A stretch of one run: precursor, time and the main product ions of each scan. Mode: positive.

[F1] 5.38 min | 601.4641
MAJOR: 601.4579 601.4648 601.4717. MINOR: 88.1113 592.9261.

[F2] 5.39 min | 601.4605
MAJOR: 601.4561 601.4630. MINOR: 113.1136 592.9140.

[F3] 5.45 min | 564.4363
MAJOR: 564.4337 564.4404. MINOR: 59.0615 88.1140 477.1284 487.2956 501.3749 504.2008 506.2683 520.9202.

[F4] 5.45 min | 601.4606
MAJOR: 601.4555 601.4694. MINOR: 144.9337.

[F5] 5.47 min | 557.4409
MAJOR: 557.4327 557.4427. MINOR: 178.1321 548.8893 548.8992 549.3992.

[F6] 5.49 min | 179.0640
MAJOR: 119.0467 120.9861 148.9877 179.0648. MINOR: 72.0465.

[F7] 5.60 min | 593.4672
MAJOR: 59.0646 584.9337.

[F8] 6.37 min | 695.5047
MAJOR: 695.5056 695.5131. MINOR: 59.0603 59.0669.

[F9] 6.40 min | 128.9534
MAJOR: 84.0829 87.0535 128.9552. MINOR: 59.0527 59.0636 61.9806 69.0713 69.0830 71.0867 84.0919.

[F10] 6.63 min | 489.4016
MAJOR: 489.3997. MINOR: 59.0625 59.0680.

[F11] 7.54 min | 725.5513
MAJOR: 725.5474. MINOR: 164.0582 723.3873.

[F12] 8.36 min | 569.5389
MAJOR: 569.5397. MINOR: 59.0722.

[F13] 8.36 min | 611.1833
MAJOR: 611.1783 611.1888. MINOR: 355.0656 356.0620.

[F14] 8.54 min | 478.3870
MAJOR: 88.1112 88.1152 478.3843 478.3904. MINOR: 88.1205.

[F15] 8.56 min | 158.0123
MAJOR: 98.9720 98.9762 98.9790 158.0090 158.0125. MINOR: 54.9876 116.9519.

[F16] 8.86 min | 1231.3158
MAJOR: 1231.3022 1231.3121. MINOR: 828.5125 828.5450 828.5735 1228.0076.

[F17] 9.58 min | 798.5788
MAJOR: 798.5790. MINOR: 740.5146 780.5510.

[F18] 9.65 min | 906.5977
MAJOR: 629.5341 629.5447 629.5554 889.5548 889.5717 889.5843 889.5969 906.5928 906.6013. MINOR: 889.5463.

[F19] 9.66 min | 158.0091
MAJOR: 98.9735 98.9777 158.0108. MINOR: 97.9892 98.9594 113.9839 116.9489.

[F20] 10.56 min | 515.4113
MAJOR: 515.4099. MINOR: 143.0115 143.0165 329.2029 329.2106 329.2183 347.2316 513.8137.

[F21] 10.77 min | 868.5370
MAJOR: 810.5763 810.5843 810.5964 810.6085 868.5243 868.5326 868.5410.

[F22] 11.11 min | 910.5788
MAJOR: 910.5733 910.5861. MINOR: 810.6130 836.6320 852.6420 866.5356 866.5564.

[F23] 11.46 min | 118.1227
MAJOR: 118.1223. MINOR: 58.0637 58.0691 59.0758 72.0875 86.0954 86.0980 100.1182 101.1216.

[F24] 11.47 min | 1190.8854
MAJOR: 786.5950 808.5607 1190.8676 1190.8871 1190.8969. MINOR: 786.5832 787.6177 808.5687 809.5854 810.5828.

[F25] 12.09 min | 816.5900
MAJOR: 816.5778 816.5939 816.6141 816.6303 816.6424 816.6626. MINOR: 816.5213 816.5455 816.6868 816.8403.

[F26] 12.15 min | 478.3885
MAJOR: 88.1114 478.3851 478.3944. MINOR: 59.0626 59.0670 88.1061 297.2244.

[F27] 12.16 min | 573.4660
MAJOR: 573.4612 573.4714. MINOR: 59.0606 59.0682 556.4187.

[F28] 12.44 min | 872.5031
MAJOR: 872.4915 872.4998. MINOR: 309.2875 774.5751 855.6297.

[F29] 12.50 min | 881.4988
MAJOR: 881.4866 881.4992 881.5118. MINOR: 823.6435 837.4960.

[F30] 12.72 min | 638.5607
MAJOR: 638.5560 638.5668. MINOR: 603.5045 603.5149 603.5253 603.5427 621.5193.

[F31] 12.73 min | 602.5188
MAJOR: 602.5121 602.5260. MINOR: 59.0604 88.1154 542.1407 542.8746 543.0095.

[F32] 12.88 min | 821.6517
MAJOR: 763.5827 763.5905 763.6022 763.6100 763.6178 763.6295 821.6485 821.6566. MINOR: 762.6069 763.5593.

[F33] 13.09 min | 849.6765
MAJOR: 791.6033 791.6193 791.6272 791.6351 791.6511 849.6798 849.6880. MINOR: 790.6138.

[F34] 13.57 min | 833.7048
MAJOR: 833.7054. MINOR: 799.6732.

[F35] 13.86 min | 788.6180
MAJOR: 788.6082 788.6241. MINOR: 730.5706 730.5934.

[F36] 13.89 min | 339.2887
MAJOR: 339.2870 339.2922. MINOR: 59.0636 102.1297 256.9624.

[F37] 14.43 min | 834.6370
MAJOR: 834.6282 834.6364. MINOR: 776.6365.

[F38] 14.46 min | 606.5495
MAJOR: 546.9087 606.5425 606.5529. MINOR: 59.0660.

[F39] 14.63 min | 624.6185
MAJOR: 606.5940 606.6079 606.6183 624.6122 624.6193. MINOR: 369.1100 606.5801 606.6462.

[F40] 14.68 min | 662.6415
MAJOR: 644.6080 644.6152 644.6224 644.6403 662.6362 662.6434 662.6507. MINOR: 278.2901.

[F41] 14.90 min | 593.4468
MAJOR: 593.4387 593.4456 593.4525. MINOR: 584.9233.

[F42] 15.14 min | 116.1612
MAJOR: 74.0984. MINOR: 72.0813.

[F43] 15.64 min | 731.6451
MAJOR: 731.6357 731.6434 731.6511. MINOR: 59.0614 59.0658.

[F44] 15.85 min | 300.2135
MAJOR: 283.1709 283.1756 283.1899. MINOR: 89.0605 133.0835 177.1091 283.2565 300.2126.

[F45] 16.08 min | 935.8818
MAJOR: 935.8847. MINOR: 268.9927 664.6371.

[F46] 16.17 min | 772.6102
MAJOR: 772.6016 772.6173. MINOR: 102.1297.

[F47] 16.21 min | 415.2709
MAJOR: 415.2695 415.2752. MINOR: 59.0625 355.2257.

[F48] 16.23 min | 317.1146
MAJOR: 317.1107 317.1182. MINOR: 300.2937.

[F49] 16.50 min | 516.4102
MAJOR: 458.2939 458.3000 458.3061 458.3121 516.4115 516.4179.

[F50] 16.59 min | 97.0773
MAJOR: 97.0762 97.0804. MINOR: 54.0339 55.0638 56.0495 56.0548 56.0696 69.0723 70.0646 80.0562.

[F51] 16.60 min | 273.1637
MAJOR: 273.1638. MINOR: 59.0602 59.0700 156.9395 214.9891 214.9994 215.0077.

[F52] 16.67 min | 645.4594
MAJOR: 645.4545 645.4616 645.4724 645.4796 645.4868 645.4975 645.5047 645.5154. MINOR: 645.5370 645.5944.

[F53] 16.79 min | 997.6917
MAJOR: 997.5839 997.6598 997.6732 997.6910 997.7045 997.7178 997.7446. MINOR: 997.4634 997.8919 997.9321.

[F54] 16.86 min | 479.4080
MAJOR: 88.1084 88.1110 479.4012 479.4135. MINOR: 89.1125 421.2150.

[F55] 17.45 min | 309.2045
MAJOR: 309.1257 309.1331 309.2002 309.2101 309.2151 309.2226 309.2275. MINOR: 309.1654 309.1927 309.2325.

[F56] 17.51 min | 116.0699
MAJOR: 74.0984. MINOR: 72.0836.

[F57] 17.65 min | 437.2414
MAJOR: 437.2424. MINOR: 181.0234 377.1290 377.1948 379.2061 393.0233 420.1791 420.3297.

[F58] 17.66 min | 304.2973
MAJOR: 111.1134 111.1193 113.0565 113.0610 199.1681 199.1741 287.2187 304.2938 304.2987.

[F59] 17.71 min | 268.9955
MAJOR: 186.9952 268.9954. MINOR: 104.9911 105.0316 187.0300 251.9794.

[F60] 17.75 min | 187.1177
MAJOR: 127.9513 169.9628 169.9684. MINOR: 104.9940 104.9969 127.9561 127.9593 145.0919 169.9758.

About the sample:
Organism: Homo sapiens
Preparation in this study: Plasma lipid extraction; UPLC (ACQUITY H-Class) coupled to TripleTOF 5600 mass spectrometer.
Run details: material: plasma
Study: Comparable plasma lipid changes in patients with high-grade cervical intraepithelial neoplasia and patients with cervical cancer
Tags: Cervical cancer, Lipid metabolism
